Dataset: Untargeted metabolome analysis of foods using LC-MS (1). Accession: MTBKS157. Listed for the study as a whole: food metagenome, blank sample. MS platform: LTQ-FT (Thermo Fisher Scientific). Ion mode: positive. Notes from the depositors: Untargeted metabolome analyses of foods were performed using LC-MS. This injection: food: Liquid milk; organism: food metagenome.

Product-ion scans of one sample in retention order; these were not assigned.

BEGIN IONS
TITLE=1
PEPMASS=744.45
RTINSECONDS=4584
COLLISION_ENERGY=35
727.229 100
299.044 34
312.967 22
683.522 12
365.426 11
431.116 9
709.175 9
340.925 8
403.221 7
665.330 6
356.912 4
602.370 4
639.279 3
323.092 3
END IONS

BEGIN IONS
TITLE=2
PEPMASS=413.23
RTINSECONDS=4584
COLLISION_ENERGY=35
395.312 100
394.650 49
271.121 42
339.755 42
283.285 34
312.982 33
311.218 29
241.153 22
197.140 21
183.058 14
221.275 14
342.670 13
299.345 12
297.118 12
END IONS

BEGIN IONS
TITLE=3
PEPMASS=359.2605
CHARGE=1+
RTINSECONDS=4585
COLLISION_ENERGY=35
341.338 100
251.307 22
315.343 6
265.285 6
247.238 6
323.043 4
124.887 4
342.140 2
202.941 2
324.201 2
135.152 2
262.811 2
309.976 2
329.407 1
END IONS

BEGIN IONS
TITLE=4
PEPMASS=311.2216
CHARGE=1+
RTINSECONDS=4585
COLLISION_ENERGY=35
293.198 100
264.817 5
275.089 5
197.225 4
269.981 4
199.126 3
252.986 3
150.978 3
112.888 3
275.697 2
237.220 2
181.214 2
239.163 2
269.282 2
END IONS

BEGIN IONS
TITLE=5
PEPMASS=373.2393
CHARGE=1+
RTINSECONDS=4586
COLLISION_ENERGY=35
355.305 100
281.206 22
337.083 18
329.354 14
279.267 10
285.214 8
363.781 8
265.317 7
271.156 7
313.151 5
269.316 5
356.145 4
203.130 3
257.117 3
END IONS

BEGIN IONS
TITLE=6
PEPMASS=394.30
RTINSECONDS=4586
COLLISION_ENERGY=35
376.438 100
365.289 40
338.356 30
249.089 30
358.781 30
345.316 29
149.966 25
241.261 23
252.902 19
271.105 14
350.936 11
363.287 11
341.322 8
340.680 8
END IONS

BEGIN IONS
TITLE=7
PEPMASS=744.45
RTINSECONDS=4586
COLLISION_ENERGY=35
727.180 100
683.054 6
515.118 4
709.001 3
624.512 3
604.136 3
357.016 2
721.726 2
492.294 2
657.138 2
END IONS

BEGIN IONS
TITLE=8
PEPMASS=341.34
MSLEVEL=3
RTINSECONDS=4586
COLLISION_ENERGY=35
323.100 100
251.287 48
159.008 30
233.489 30
229.204 28
252.884 17
247.136 15
285.237 13
135.222 11
299.333 9
149.143 9
END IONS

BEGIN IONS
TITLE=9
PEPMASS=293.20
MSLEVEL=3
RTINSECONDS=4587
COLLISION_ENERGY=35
275.284 100
237.138 42
195.112 24
179.216 21
153.162 20
239.270 18
209.038 17
190.942 14
233.146 14
109.129 13
159.016 11
176.892 11
235.095 10
197.412 7
END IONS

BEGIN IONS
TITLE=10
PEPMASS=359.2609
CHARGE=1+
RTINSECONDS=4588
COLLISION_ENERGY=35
341.402 100
251.290 14
281.055 8
265.133 8
303.110 4
340.303 4
309.339 4
317.800 4
232.040 3
200.889 3
247.119 3
170.937 2
266.817 2
177.168 2
END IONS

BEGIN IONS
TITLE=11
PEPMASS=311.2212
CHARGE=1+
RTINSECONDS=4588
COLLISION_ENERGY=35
293.296 100
275.192 19
266.920 4
265.217 4
253.006 3
236.955 3
167.015 3
128.940 3
239.034 2
124.969 2
183.063 2
194.861 2
191.058 2
229.196 2
END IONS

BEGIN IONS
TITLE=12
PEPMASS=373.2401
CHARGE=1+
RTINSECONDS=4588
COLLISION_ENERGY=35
355.242 100
279.252 68
281.136 31
265.073 19
228.935 17
197.024 16
257.305 15
337.173 14
315.279 13
317.340 12
173.069 12
324.180 10
364.280 9
327.009 8
END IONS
